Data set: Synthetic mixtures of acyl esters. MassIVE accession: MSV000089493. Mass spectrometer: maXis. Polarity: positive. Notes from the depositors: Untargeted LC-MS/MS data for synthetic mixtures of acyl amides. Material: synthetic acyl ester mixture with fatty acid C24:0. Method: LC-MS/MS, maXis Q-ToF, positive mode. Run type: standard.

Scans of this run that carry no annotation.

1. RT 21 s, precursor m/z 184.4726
w [up to 10%]:
145.9805, 152.9664, 156.0809, 163.9525, 164.9757, 165.9555, 170.9395, 171.9487
m [10 to 50%]:
144.9866, 149.9416, 150.9490, 153.9360, 153.9597, 154.9052, 155.9520, 167.9528, 168.9599
s [over 50%]:
152.9297

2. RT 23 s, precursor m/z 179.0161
w [up to 10%]:
147.0027, 156.9740, 157.0107
m [10 to 50%]:
174.9834
s [over 50%]:
159.0055

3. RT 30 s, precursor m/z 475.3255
m [10 to 50%]:
249.1542
s [over 50%]:
475.3249

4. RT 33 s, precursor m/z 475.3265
m [10 to 50%]:
249.1588
s [over 50%]:
475.3250

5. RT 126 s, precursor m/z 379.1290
w [up to 10%]:
242.1153, 261.1205, 277.1324, 303.1143, 319.1236
m [10 to 50%]:
223.0994, 241.1116, 260.1260, 301.1187
s [over 50%]:
259.1215

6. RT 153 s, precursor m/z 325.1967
w [up to 10%]:
170.0648, 179.0601, 234.0438, 250.1802, 252.0500
m [10 to 50%]:
169.0612, 171.0803, 175.0136, 215.0246, 216.0270, 227.0887, 228.0913, 229.1004, 255.1299, 273.1375, 309.0703
s [over 50%]:
152.0602, 153.0677, 233.0358, 251.0462

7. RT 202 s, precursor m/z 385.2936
w [up to 10%]:
154.9862, 259.1205
m [10 to 50%]:
225.0418
s [over 50%]:
385.2942

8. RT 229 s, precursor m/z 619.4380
w [up to 10%]:
204.9721, 207.9555, 243.9411, 247.9320, 269.9332, 289.9420, 290.9273, 291.9385, 311.9452, 329.9569, 331.9532, 333.9483, 336.9579, 349.9641, 353.9561, 373.9694, 391.9713, 395.9701, 412.0020, 457.9884, 494.0030, 541.0087, 559.0190, 602.0244
m [10 to 50%]:
351.9593, 393.9711, 413.9771, 415.9696, 455.9935, 475.9881, 477.9907, 558.0146
s [over 50%]:
540.0053, 619.4393

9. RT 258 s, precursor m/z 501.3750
w [up to 10%]:
347.1852, 362.2089
m [10 to 50%]:
344.1992, 361.2035
s [over 50%]:
343.1936, 501.3762

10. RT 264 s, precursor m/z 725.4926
w [up to 10%]:
187.0677, 201.0852, 230.1216, 244.1332, 387.2535
m [10 to 50%]:
243.1320, 386.2401
s [over 50%]:
229.1165, 385.2323

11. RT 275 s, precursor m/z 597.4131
w [up to 10%]:
355.2629, 415.2708, 432.2775
m [10 to 50%]:
414.2698, 431.2763
s [over 50%]:
413.2667, 597.4127

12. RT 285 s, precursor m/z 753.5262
w [up to 10%]:
230.1214, 237.1074, 285.1816, 751.5428
m [10 to 50%]:
229.1168, 243.1307, 257.1479, 400.2515
s [over 50%]:
399.2487

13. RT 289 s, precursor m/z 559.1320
w [up to 10%]:
223.0599, 224.0651, 225.0435, 226.0599, 287.0065, 299.0803, 300.0575, 301.0583, 343.2198, 355.0696, 356.0693, 357.0681
s [over 50%]:
559.1323

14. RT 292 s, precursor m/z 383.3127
w [up to 10%]:
163.1472, 181.1582, 184.1703, 381.1808
m [10 to 50%]:
170.1516, 198.1848
s [over 50%]:
383.3135

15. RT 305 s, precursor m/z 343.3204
w [up to 10%]:
150.1364, 153.1601, 154.1318, 155.1467, 157.1210, 166.1673, 168.1443, 171.1355, 178.1670, 179.1767, 185.1538, 196.1729, 197.0797, 199.1644, 199.2037, 213.1813, 223.2008
m [10 to 50%]:
151.1438, 153.1254, 164.1499, 165.1619, 167.1406, 177.1628, 181.1571, 191.1783, 195.1726, 205.1949, 209.1897, 248.2441, 265.2505, 266.2558
s [over 50%]:
149.1317, 163.1470, 247.2417

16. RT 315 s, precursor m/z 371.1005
w [up to 10%]:
149.0436, 167.0536, 168.0542, 169.0322, 225.0421, 250.9703, 265.0198, 269.9829, 270.9757, 282.0489, 284.0253, 288.0025, 301.0593, 303.0203, 304.0181, 305.0164, 356.0720, 357.0694
m [10 to 50%]:
266.9980, 267.9969, 268.9791, 281.0513, 283.0314, 286.0092, 287.0079, 299.0606, 300.0619, 355.0691
s [over 50%]:
285.0089

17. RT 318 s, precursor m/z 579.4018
w [up to 10%]:
251.1304, 396.2539, 577.4256
m [10 to 50%]:
395.2552
s [over 50%]:
579.4030

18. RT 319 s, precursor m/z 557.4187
w [up to 10%]:
145.0960, 148.1197, 159.1163, 161.1307, 185.1338, 187.1433, 195.0917, 195.1386, 209.1289, 214.1676, 215.1766, 241.1964, 247.1654, 254.1984, 261.1815, 299.2079, 337.2534, 357.2687, 373.2802, 555.4174
m [10 to 50%]:
245.1528, 356.2641
s [over 50%]:
355.2626

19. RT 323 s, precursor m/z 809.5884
w [up to 10%]:
230.1253, 243.1304, 257.1485, 272.1642, 429.2821, 451.3403
m [10 to 50%]:
229.1160, 271.1626, 428.2838
s [over 50%]:
427.2795

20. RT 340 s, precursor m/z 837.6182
w [up to 10%]:
177.1624, 215.1023, 235.0907, 272.1689, 300.2031, 443.2985, 507.3978, 563.3593
m [10 to 50%]:
229.1160, 271.1638, 299.1905, 442.2949
s [over 50%]:
441.2949

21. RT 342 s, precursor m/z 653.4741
w [up to 10%]:
223.0977, 323.1545, 356.2692, 415.2683, 431.2798, 432.2855
m [10 to 50%]:
414.2695
s [over 50%]:
413.2657, 653.4738

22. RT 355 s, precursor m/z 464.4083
w [up to 10%]:
147.1151, 165.1263, 167.0529, 224.0648, 266.9980, 282.0525, 283.0426, 287.0064, 309.2770, 356.0611, 409.3250, 431.3127
m [10 to 50%]:
207.0307, 223.0624, 226.0425, 227.0405, 281.0511, 285.0107, 300.0620, 301.0601, 355.0706
s [over 50%]:
225.0423, 299.0599

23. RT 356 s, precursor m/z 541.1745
w [up to 10%]:
147.0648, 149.0442, 169.0494, 177.0842, 221.1185, 225.0408, 227.0416, 237.1051, 247.1269, 271.1642, 317.2024, 318.2099, 323.1451, 343.0166, 344.0212, 344.9996, 345.2363, 359.0215, 360.0290, 362.0297, 363.0228, 431.0847, 432.0821, 539.3487
m [10 to 50%]:
361.0245
s [over 50%]:
541.1746

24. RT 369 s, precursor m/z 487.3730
w [up to 10%]:
153.1243, 163.1484, 181.0843, 185.1530, 211.0927
m [10 to 50%]:
303.2313
s [over 50%]:
487.3729

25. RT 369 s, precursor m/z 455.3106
w [up to 10%]:
209.0789, 223.0943, 237.1091, 288.2776, 452.4064, 453.4179
m [10 to 50%]:
229.1176, 269.2674, 287.2762
s [over 50%]:
268.2616, 286.2718

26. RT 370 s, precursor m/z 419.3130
w [up to 10%]:
149.0208
s [over 50%]:
419.3141

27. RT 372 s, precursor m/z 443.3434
w [up to 10%]:
181.0848, 235.1350, 237.1096
s [over 50%]:
443.3372

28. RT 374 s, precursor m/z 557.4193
w [up to 10%]:
145.0999, 147.1139, 149.1310, 153.0903, 159.1184, 175.1486, 183.1135, 185.1298, 197.0779, 199.1490, 209.1292, 223.0973, 223.1400, 227.1441, 227.1790, 237.1116, 254.2027, 255.2125, 259.1668, 262.1878, 271.1620, 273.1843, 293.1357, 311.2927, 313.2166, 319.2482, 337.2494, 338.2597, 345.2361, 353.2434, 357.2701, 519.3694
m [10 to 50%]:
213.1650, 245.1498, 356.2632
s [over 50%]:
355.2624

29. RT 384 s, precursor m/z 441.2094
m [10 to 50%]:
165.0913, 237.1072, 251.1164
s [over 50%]:
149.1278, 181.0826, 197.0739, 209.0738, 249.1070, 439.3755

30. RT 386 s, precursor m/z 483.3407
w [up to 10%]:
163.1455, 177.0856, 181.0860, 237.1062, 271.1640, 295.1456, 296.2939, 297.3009, 300.1971, 313.2103, 353.1913, 481.2418
m [10 to 50%]:
230.1202, 299.1942, 483.3479
s [over 50%]:
229.1168

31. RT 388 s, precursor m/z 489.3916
w [up to 10%]:
183.0680, 207.1366, 209.0793, 305.2426
m [10 to 50%]:
487.3609
s [over 50%]:
489.3912

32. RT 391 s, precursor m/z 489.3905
w [up to 10%]:
487.2945
m [10 to 50%]:
308.2933
s [over 50%]:
487.3600, 489.3927

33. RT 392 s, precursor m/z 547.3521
w [up to 10%]:
209.0826, 321.2398, 489.3956, 513.3784, 545.4602
m [10 to 50%]:
349.2086, 512.3766, 545.4025
s [over 50%]:
511.3712

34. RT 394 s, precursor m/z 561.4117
w [up to 10%]:
165.0878, 179.1040, 181.0784, 193.0825, 197.1162, 255.1152, 307.1901, 349.2335, 364.2478, 377.2654, 378.2663, 391.2775, 393.2152, 405.2990, 419.3158, 420.3154, 559.4007, 559.5010
s [over 50%]:
561.4091

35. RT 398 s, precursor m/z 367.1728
m [10 to 50%]:
170.1521, 181.0878, 193.0821, 209.0766, 293.1329, 307.1485
s [over 50%]:
156.1369, 184.1672, 237.1063, 282.2753, 284.2934, 285.3018, 296.2893, 324.3310, 365.1909

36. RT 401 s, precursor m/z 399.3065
w [up to 10%]:
153.0533, 207.0950, 209.0745, 211.0948
s [over 50%]:
399.3081

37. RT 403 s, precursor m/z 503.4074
w [up to 10%]:
263.2360, 305.2456
s [over 50%]:
501.3755, 503.4096

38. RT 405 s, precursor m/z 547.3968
w [up to 10%]:
181.0795, 211.1325, 225.1470, 267.1195, 307.1882, 321.2355, 335.2217, 345.2805, 349.2321, 350.2387, 359.2907, 364.2550, 378.2697, 433.3337, 545.3562
m [10 to 50%]:
363.2502, 377.2646, 545.4034
s [over 50%]:
547.3969

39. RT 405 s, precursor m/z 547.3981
w [up to 10%]:
181.0824, 209.0797, 225.1446, 239.1645, 307.1888, 335.2190, 349.2359, 350.2400, 364.2554, 377.2703, 391.2821, 545.3289
m [10 to 50%]:
363.2503, 545.4018
s [over 50%]:
547.3975

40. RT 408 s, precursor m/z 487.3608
w [up to 10%]:
197.0819, 209.0766, 485.3153
m [10 to 50%]:
282.2791, 304.2589
s [over 50%]:
487.3623
